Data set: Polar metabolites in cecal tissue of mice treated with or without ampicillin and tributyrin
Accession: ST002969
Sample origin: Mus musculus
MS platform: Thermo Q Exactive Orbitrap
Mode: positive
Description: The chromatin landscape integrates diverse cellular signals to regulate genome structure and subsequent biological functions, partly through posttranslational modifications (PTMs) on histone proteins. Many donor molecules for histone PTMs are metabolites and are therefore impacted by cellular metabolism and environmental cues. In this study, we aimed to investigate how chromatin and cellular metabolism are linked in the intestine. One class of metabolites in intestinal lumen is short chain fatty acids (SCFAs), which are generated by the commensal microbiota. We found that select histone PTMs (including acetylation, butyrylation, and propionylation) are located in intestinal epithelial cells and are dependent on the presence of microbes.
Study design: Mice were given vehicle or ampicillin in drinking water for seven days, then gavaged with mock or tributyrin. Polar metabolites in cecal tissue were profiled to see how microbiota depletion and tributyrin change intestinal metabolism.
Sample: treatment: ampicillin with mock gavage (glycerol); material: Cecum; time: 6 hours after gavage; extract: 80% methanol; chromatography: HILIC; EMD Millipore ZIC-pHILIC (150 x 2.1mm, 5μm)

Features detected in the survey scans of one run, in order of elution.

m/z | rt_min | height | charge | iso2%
304.300 | 4.97 | 2.0e5 | 1 | -
204.123 | 4.97 | 1.4e5 | - | -
204.087 | 4.97 | 1.2e5 | - | -
187.096 | 4.97 | 8.7e4 | - | -
326.125 | 4.97 | 7.6e4 | - | -
188.092 | 4.97 | 5.3e4 | - | -
99.044 | 4.97 | 4.4e4 | - | -
818.589 | 4.97 | 9.4e4 | - | -
732.605 | 4.97 | 9.0e4 | - | -
506.349 | 4.97 | 8.5e4 | - | -
785.652 | 4.97 | 7.7e4 | - | -
743.577 | 4.97 | 7.6e4 | - | -
534.381 | 4.97 | 7.1e4 | - | -
731.542 | 4.97 | 6.8e4 | - | -
700.527 | 4.97 | 6.7e4 | - | -
844.677 | 4.97 | 6.6e4 | - | -
594.485 | 4.97 | 6.1e4 | - | -
630.552 | 4.97 | 6.0e4 | - | -
731.576 | 4.97 | 5.7e4 | - | -
706.586 | 4.97 | 5.6e4 | - | -
773.623 | 4.97 | 5.0e4 | - | -
872.708 | 4.97 | 4.6e4 | - | -
235.119 | 5.00 | 5.0e5 | 1 | -
126.055 | 5.00 | 9.5e4 | - | -
87.055 | 5.00 | 8.6e4 | - | -
690.506 | 5.00 | 1.0e5 | 1 | -
838.629 | 5.00 | 9.6e4 | - | -
637.305 | 5.00 | 8.9e4 | - | -
692.522 | 5.00 | 6.2e4 | - | -
779.577 | 5.00 | 4.4e4 | - | -
154.097 | 5.03 | 4.3e4 | - | -
655.335 | 5.03 | 6.0e4 | - | -
754.537 | 5.03 | 4.5e4 | - | -
815.634 | 5.03 | 4.4e4 | - | -
397.415 | 5.06 | 5.5e5 | 1 | -
168.102 | 5.06 | 6.0e4 | - | -
158.098 | 5.06 | 5.0e4 | - | -
842.662 | 5.06 | 5.3e4 | - | -
717.525 | 5.06 | 4.4e4 | - | -
176.092 | 5.09 | 9.4e4 | - | -
774.540 | 5.09 | 5.8e4 | - | -
116.070 | 5.12 | 4.4e5 | 1 | -
106.086 | 5.12 | 3.4e5 | 1 | -
226.119 | 5.12 | 5.5e4 | - | -
508.239 | 5.12 | 7.0e4 | - | -
288.217 | 5.15 | 1.2e5 | 1 | -
727.546 | 5.16 | 4.3e4 | - | -
72.975 | 5.24 | 5.6e4 | - | -
369.384 | 5.37 | 5.1e4 | - | -
663.453 | 5.44 | 6.0e4 | - | -
638.334 | 5.44 | 5.2e4 | - | -
256.077 | 5.46 | 7.2e4 | - | -
103.050 | 5.46 | 6.2e4 | - | -
248.237 | 5.46 | 5.3e4 | - | -
601.335 | 5.47 | 2.4e5 | - | -
603.293 | 5.47 | 1.8e5 | 1 | -
621.304 | 5.47 | 1.7e5 | 1 | -
605.309 | 5.47 | 6.1e4 | 1 | -
280.175 | 5.49 | 6.2e4 | - | -
249.127 | 5.49 | 4.9e4 | - | -
208.097 | 5.49 | 4.7e4 | - | -
583.324 | 5.50 | 3.1e5 | 1 | 7
160.043 | 5.52 | 3.7e5 | 1 | 6
368.043 | 5.52 | 2.0e5 | 1 | -
338.342 | 5.52 | 1.7e5 | - | -
395.400 | 5.52 | 1.1e5 | 1 | -
245.138 | 5.52 | 9.5e4 | - | -
151.061 | 5.52 | 6.1e4 | - | -
602.338 | 5.53 | 7.2e4 | 1 | -
250.093 | 5.56 | 2.4e5 | 1 | -
407.239 | 5.56 | 1.2e5 | - | -
202.053 | 5.56 | 5.8e4 | - | -
117.054 | 5.56 | 5.7e4 | - | -
181.053 | 5.56 | 5.2e4 | - | -
581.309 | 5.56 | 2.5e5 | 1 | -
599.319 | 5.56 | 1.9e5 | 1 | -
667.297 | 5.56 | 1.9e5 | 1 | 11
450.270 | 5.56 | 1.0e5 | 1 | -
619.287 | 5.56 | 5.5e4 | 1 | -
601.278 | 5.56 | 4.9e4 | - | -
252.144 | 5.59 | 5.0e4 | - | -
579.293 | 5.59 | 3.7e5 | 1 | -
447.128 | 5.59 | 4.3e4 | 1 | -
217.107 | 5.62 | 6.4e4 | - | -
207.138 | 5.62 | 5.0e4 | - | -
208.118 | 5.62 | 4.6e4 | - | -
597.303 | 5.62 | 3.1e5 | 1 | -
614.330 | 5.62 | 4.7e4 | - | -
238.107 | 5.65 | 6.9e4 | - | -
72.975 | 5.65 | 6.3e4 | - | -
524.298 | 5.65 | 2.7e5 | 1 | -
324.137 | 5.68 | 2.2e5 | 1 | -
217.155 | 5.68 | 1.4e5 | - | -
441.223 | 5.68 | 5.6e4 | 1 | -
665.281 | 5.68 | 5.4e4 | - | -
313.176 | 5.71 | 5.5e4 | - | -
194.102 | 5.71 | 5.0e4 | - | -
358.207 | 5.71 | 4.3e4 | - | -
555.293 | 5.72 | 2.2e5 | - | -
573.303 | 5.72 | 1.6e5 | 1 | -
526.192 | 5.72 | 7.8e4 | - | -
257.149 | 5.74 | 1.2e5 | - | -
140.071 | 5.74 | 6.3e4 | - | -
389.352 | 5.74 | 5.4e4 | 1 | -
184.133 | 5.77 | 1.9e5 | 1 | -
271.060 | 5.77 | 1.4e5 | - | -
362.253 | 5.77 | 1.1e5 | 1 | -
209.154 | 5.77 | 4.4e4 | - | -
202.144 | 5.80 | 1.5e5 | - | -
186.076 | 5.80 | 4.9e4 | - | -
516.299 | 5.81 | 3.8e5 | 1 | 4
480.278 | 5.81 | 3.0e5 | 1 | -
498.288 | 5.81 | 2.6e5 | 1 | -
462.267 | 5.81 | 2.2e5 | 1 | -
612.228 | 5.81 | 8.4e4 | 1 | -
196.076 | 5.84 | 4.4e5 | 1 | 5
164.092 | 5.84 | 1.2e5 | - | -
255.065 | 5.84 | 9.4e4 | - | -
194.065 | 5.84 | 6.5e4 | - | -
193.072 | 5.87 | 9.9e4 | - | -
72.976 | 5.87 | 6.8e4 | - | -
538.284 | 5.87 | 8.4e4 | 1 | -
581.336 | 5.87 | 6.9e4 | 1 | -
583.352 | 5.87 | 5.4e4 | 1 | -
275.142 | 5.93 | 2.1e5 | 1 | -
145.097 | 5.93 | 1.4e5 | - | -
186.112 | 5.93 | 9.5e4 | - | -
279.149 | 5.93 | 7.6e4 | - | -
767.457 | 5.93 | 1.5e5 | 1 | 13
128.070 | 5.96 | 1.5e5 | - | -
115.086 | 5.96 | 7.6e4 | - | -
162.058 | 5.96 | 4.8e4 | - | -
101.034 | 5.96 | 4.5e4 | - | -
97.065 | 5.99 | 5.2e5 | 1 | -
126.034 | 5.99 | 3.1e5 | 1 | -
248.131 | 5.99 | 2.1e5 | - | -
174.149 | 5.99 | 9.3e4 | - | -
126.077 | 5.99 | 7.7e4 | - | -
258.074 | 5.99 | 6.6e4 | - | -
261.121 | 5.99 | 5.9e4 | - | -
555.322 | 6.00 | 1.0e5 | - | -
222.092 | 6.02 | 2.1e5 | - | -
256.077 | 6.02 | 2.0e5 | - | -
234.077 | 6.02 | 1.7e5 | - | -
352.152 | 6.02 | 1.1e5 | - | -
206.048 | 6.02 | 1.1e5 | - | -
237.123 | 6.02 | 5.8e4 | - | -
210.135 | 6.06 | 1.2e5 | - | -
250.051 | 6.06 | 9.9e4 | - | -
154.086 | 6.06 | 5.9e4 | - | -
743.436 | 6.06 | 7.2e4 | 1 | -
725.425 | 6.06 | 4.9e4 | 1 | -
761.447 | 6.06 | 4.4e4 | 1 | -
174.022 | 6.09 | 2.0e5 | - | -
367.012 | 6.09 | 9.1e4 | - | -
120.065 | 6.09 | 5.6e4 | - | -
277.095 | 6.09 | 4.9e4 | - | -
519.113 | 6.09 | 1.6e5 | 1 | 6
567.404 | 6.09 | 1.1e5 | 1 | 9
314.181 | 6.12 | 1.5e5 | - | -
178.029 | 6.12 | 6.6e4 | - | -
256.263 | 6.12 | 5.1e4 | - | -
198.112 | 6.12 | 4.9e4 | - | -
600.373 | 6.13 | 5.7e4 | 1 | -
530.297 | 6.13 | 4.5e4 | - | -
176.128 | 6.15 | 9.0e4 | - | -
58.065 | 6.15 | 7.4e4 | - | -
128.107 | 6.15 | 7.1e4 | - | -
278.223 | 6.15 | 6.8e4 | - | -
481.400 | 6.16 | 2.8e5 | 1 | 8
132.102 | 6.18 | 3.6e5 | 1 | -
74.060 | 6.18 | 1.8e5 | - | -
151.110 | 6.18 | 1.8e5 | - | -
72.976 | 6.18 | 1.7e5 | - | -
158.098 | 6.18 | 1.4e5 | - | -
118.122 | 6.18 | 1.3e5 | - | -
300.120 | 6.18 | 1.1e5 | - | -
176.109 | 6.18 | 8.4e4 | - | -
193.123 | 6.18 | 7.4e4 | - | -
228.090 | 6.18 | 5.4e4 | - | -
236.113 | 6.18 | 4.8e4 | - | -
295.165 | 6.18 | 4.8e4 | - | -
168.123 | 6.18 | 4.6e4 | - | -
230.248 | 6.21 | 5.2e4 | - | -
332.185 | 6.21 | 5.1e4 | - | -
282.279 | 6.21 | 4.3e4 | - | -
222.080 | 6.25 | 5.7e4 | - | -
210.087 | 6.28 | 1.0e5 | - | -
266.284 | 6.28 | 6.4e4 | - | -
203.139 | 6.31 | 3.1e5 | 1 | -
263.139 | 6.31 | 8.0e4 | - | -
456.332 | 6.32 | 1.8e5 | 1 | -
553.294 | 6.32 | 8.1e4 | - | -
819.449 | 6.32 | 6.9e4 | 1 | 18
417.118 | 6.34 | 8.1e4 | - | -
264.268 | 6.34 | 6.2e4 | - | -
124.076 | 6.34 | 6.1e4 | - | -
176.038 | 6.34 | 5.1e4 | - | -
797.467 | 6.35 | 5.0e5 | 1 | 13
574.352 | 6.35 | 1.4e5 | 1 | -
144.066 | 6.37 | 1.0e5 | - | -
279.134 | 6.37 | 5.3e4 | - | -
556.342 | 6.38 | 2.4e5 | 1 | -
623.282 | 6.38 | 6.1e4 | 1 | -
243.134 | 6.41 | 1.0e5 | - | -
393.223 | 6.41 | 5.4e4 | - | -
462.267 | 6.41 | 5.9e4 | 1 | -
554.326 | 6.45 | 2.5e5 | - | -
572.337 | 6.45 | 1.6e5 | 1 | -
445.113 | 6.45 | 8.5e4 | 1 | -
562.250 | 6.48 | 4.3e4 | - | -
597.287 | 6.51 | 6.6e4 | 1 | -
137.046 | 6.54 | 2.7e5 | 1 | -
144.102 | 6.54 | 1.9e5 | 1 | -
231.124 | 6.54 | 4.9e4 | - | -
532.294 | 6.54 | 1.6e5 | 1 | -
162.112 | 6.57 | 2.5e5 | 1 | -
99.055 | 6.57 | 2.2e5 | - | -
152.071 | 6.57 | 1.0e5 | - | -
81.045 | 6.57 | 7.5e4 | - | -
200.237 | 6.57 | 5.9e4 | - | -
280.263 | 6.57 | 4.4e4 | - | -
519.113 | 6.57 | 1.8e5 | 1 | 6
112.062 | 6.63 | 1.3e5 | - | -
339.345 | 6.63 | 4.5e4 | - | -
546.321 | 6.64 | 2.3e5 | 1 | -
529.313 | 6.64 | 1.1e5 | 1 | -
256.077 | 6.67 | 1.2e5 | - | -
233.150 | 6.67 | 9.8e4 | - | -
154.061 | 6.67 | 5.0e4 | - | -
258.074 | 6.67 | 4.6e4 | - | -
206.081 | 6.67 | 4.3e4 | - | -
238.253 | 6.70 | 9.9e4 | 1 | -
239.102 | 6.70 | 8.3e4 | - | -
72.976 | 6.70 | 8.1e4 | - | -
111.044 | 6.70 | 8.0e4 | - | -
129.066 | 6.70 | 6.6e4 | - | -
304.212 | 6.70 | 5.6e4 | - | -
114.055 | 6.70 | 5.4e4 | - | -
306.148 | 6.70 | 4.4e4 | - | -
276.196 | 6.73 | 3.5e5 | - | -
218.139 | 6.73 | 5.5e4 | - | -
178.107 | 6.73 | 4.3e4 | - | -
528.310 | 6.74 | 3.7e5 | - | -
283.104 | 6.80 | 5.6e5 | 1 | -
58.065 | 6.80 | 5.9e4 | - | -
159.076 | 6.83 | 1.5e5 | - | -
248.113 | 6.83 | 4.9e4 | - | -
600.397 | 6.83 | 6.0e4 | - | -
605.441 | 6.83 | 4.4e4 | - | -
230.102 | 6.86 | 4.0e5 | 1 | -
229.155 | 6.86 | 2.8e5 | 1 | -
149.092 | 6.86 | 6.1e4 | - | -
379.295 | 6.86 | 4.6e4 | - | -
240.102 | 6.89 | 1.8e5 | - | -
270.155 | 6.89 | 1.6e5 | - | -
253.128 | 6.89 | 1.4e5 | - | -
153.091 | 6.89 | 5.4e4 | - | -
233.201 | 6.89 | 4.3e4 | - | -
503.118 | 6.90 | 1.7e5 | 1 | 6
204.069 | 6.93 | 5.3e4 | - | -
599.394 | 6.93 | 1.4e5 | - | -
635.415 | 6.93 | 7.2e4 | 1 | 14
70.065 | 6.96 | 9.7e4 | - | -
557.301 | 6.96 | 1.6e5 | 1 | -
761.302 | 6.96 | 9.4e4 | 1 | 12
142.123 | 6.99 | 1.1e5 | - | -
617.404 | 7.00 | 8.0e4 | - | -
455.116 | 7.00 | 5.1e4 | - | -
210.079 | 7.02 | 3.0e5 | 1 | -
199.144 | 7.02 | 1.2e5 | - | -
312.130 | 7.06 | 5.7e5 | 1 | -
275.160 | 7.06 | 2.3e5 | 1 | -
172.097 | 7.06 | 1.2e5 | - | -
115.050 | 7.06 | 1.2e5 | - | -
309.087 | 7.06 | 9.1e4 | 1 | -
244.154 | 7.06 | 8.2e4 | - | -
116.107 | 7.06 | 6.3e4 | - | -
104.045 | 7.06 | 5.5e4 | - | -
237.135 | 7.06 | 4.7e4 | - | -
556.298 | 7.06 | 5.6e5 | - | -
578.280 | 7.06 | 1.5e5 | 1 | -
594.254 | 7.06 | 8.3e4 | - | -
496.273 | 7.06 | 4.3e4 | 1 | -
180.088 | 7.09 | 1.1e5 | - | -
342.202 | 7.09 | 5.7e4 | - | -
105.074 | 7.12 | 2.1e5 | - | -
148.060 | 7.12 | 8.4e4 | - | -
148.043 | 7.15 | 2.2e5 | - | -
72.977 | 7.15 | 1.3e5 | - | -
190.050 | 7.15 | 6.8e4 | - | -
147.113 | 7.15 | 6.2e4 | - | -
85.051 | 7.15 | 5.5e4 | - | -
526.258 | 7.16 | 6.3e4 | 1 | -
94.065 | 7.18 | 5.5e4 | - | -
213.123 | 7.18 | 5.5e4 | - | -
477.176 | 7.19 | 1.3e5 | 1 | -
771.213 | 7.19 | 9.9e4 | 1 | 13
736.456 | 7.19 | 6.6e4 | - | -
257.113 | 7.22 | 2.0e5 | - | -
251.077 | 7.22 | 6.0e4 | - | -
176.038 | 7.22 | 5.9e4 | - | -
186.222 | 7.25 | 2.1e5 | - | -
137.059 | 7.25 | 8.1e4 | - | -
117.066 | 7.25 | 7.6e4 | - | -
87.063 | 7.25 | 4.6e4 | - | -
185.044 | 7.25 | 4.3e4 | - | -
690.338 | 7.26 | 6.3e4 | 1 | -
160.097 | 7.28 | 5.0e5 | - | -
269.101 | 7.28 | 3.9e5 | - | -
100.039 | 7.28 | 2.5e5 | - | -
172.043 | 7.28 | 2.1e5 | - | -
203.139 | 7.28 | 1.8e5 | - | -
351.017 | 7.28 | 1.7e5 | - | -
423.362 | 7.28 | 1.1e5 | - | -
294.100 | 7.28 | 7.8e4 | - | -
180.102 | 7.28 | 7.7e4 | - | -
261.090 | 7.28 | 6.4e4 | - | -
400.244 | 7.28 | 4.7e4 | - | -
296.258 | 7.28 | 4.6e4 | - | -
145.061 | 7.28 | 4.4e4 | - | -
372.077 | 7.28 | 4.3e4 | - | -
461.181 | 7.29 | 1.6e5 | 1 | -
188.092 | 7.31 | 8.9e4 | - | -
107.070 | 7.31 | 7.0e4 | - | -
357.170 | 7.31 | 5.3e4 | - | -
207.159 | 7.31 | 4.6e4 | - | -
441.373 | 7.32 | 2.9e5 | 1 | -
452.312 | 7.32 | 1.3e5 | 1 | -
90.091 | 7.34 | 4.6e5 | - | -
258.108 | 7.34 | 2.0e5 | - | -
58.065 | 7.34 | 8.2e4 | - | -
83.085 | 7.34 | 5.4e4 | - | -
193.134 | 7.34 | 5.3e4 | - | -
85.028 | 7.34 | 5.2e4 | - | -
187.133 | 7.34 | 4.6e4 | - | -
549.321 | 7.35 | 4.6e4 | - | -
147.092 | 7.38 | 5.7e4 | - | -
381.163 | 7.38 | 4.9e4 | - | -
112.050 | 7.41 | 3.0e5 | - | -
368.137 | 7.41 | 1.2e5 | - | -
152.022 | 7.41 | 9.9e4 | - | -
220.108 | 7.41 | 6.9e4 | - | -
460.276 | 7.41 | 1.7e5 | 1 | -
669.356 | 7.41 | 6.0e4 | 1 | 15
72.977 | 7.44 | 2.9e5 | - | -
371.167 | 7.44 | 1.8e5 | - | -
228.122 | 7.44 | 1.1e5 | - | -
86.071 | 7.44 | 7.7e4 | - | -
297.084 | 7.44 | 5.1e4 | - | -
503.118 | 7.45 | 2.1e5 | 1 | 6
699.226 | 7.45 | 6.5e4 | 1 | 12
781.473 | 7.45 | 6.0e4 | - | -
130.159 | 7.47 | 5.7e5 | - | -
325.154 | 7.47 | 3.0e5 | - | -
136.048 | 7.47 | 1.8e5 | - | -
191.164 | 7.47 | 1.5e5 | - | -
110.060 | 7.47 | 1.2e5 | - | -
350.117 | 7.47 | 1.1e5 | - | -
352.198 | 7.47 | 9.7e4 | - | -
307.143 | 7.47 | 8.6e4 | - | -
155.093 | 7.47 | 7.8e4 | - | -
196.064 | 7.47 | 7.3e4 | - | -
247.108 | 7.47 | 6.7e4 | - | -
162.076 | 7.47 | 5.4e4 | - | -
200.164 | 7.47 | 4.8e4 | - | -
210.114 | 7.50 | 2.0e5 | - | -
143.082 | 7.50 | 1.9e5 | - | -
112.039 | 7.50 | 1.1e5 | - | -
229.118 | 7.50 | 8.8e4 | - | -
114.026 | 7.50 | 8.3e4 | - | -
277.199 | 7.50 | 7.5e4 | - | -
81.045 | 7.50 | 5.4e4 | - | -
186.076 | 7.50 | 5.3e4 | - | -
116.143 | 7.50 | 4.9e4 | - | -
209.118 | 7.50 | 4.8e4 | - | -
112.076 | 7.50 | 4.8e4 | - | -
166.097 | 7.50 | 4.7e4 | - | -
173.117 | 7.50 | 4.3e4 | - | -
145.133 | 7.54 | 3.1e5 | 1 | -
160.133 | 7.54 | 2.1e5 | - | -
193.088 | 7.54 | 1.4e5 | - | -
256.076 | 7.54 | 7.1e4 | - | -
114.106 | 7.54 | 6.2e4 | - | -
124.058 | 7.54 | 5.3e4 | - | -
144.138 | 7.54 | 4.7e4 | - | -
507.113 | 7.54 | 1.3e5 | 1 | 6
464.283 | 7.54 | 5.3e4 | 1 | -
514.283 | 7.54 | 4.9e4 | - | -
152.047 | 7.57 | 9.7e4 | - | -
597.287 | 7.57 | 1.3e5 | 1 | 11
632.172 | 7.57 | 8.8e4 | 1 | -
479.216 | 7.57 | 6.8e4 | 1 | -
541.094 | 7.57 | 4.7e4 | - | -
55.054 | 7.60 | 1.4e5 | - | -
556.282 | 7.60 | 4.6e5 | 1 | 7
777.390 | 7.60 | 3.2e5 | 1 | 17
557.068 | 7.60 | 5.0e4 | - | -
72.978 | 7.63 | 3.3e5 | - | -
181.053 | 7.63 | 1.1e5 | - | -
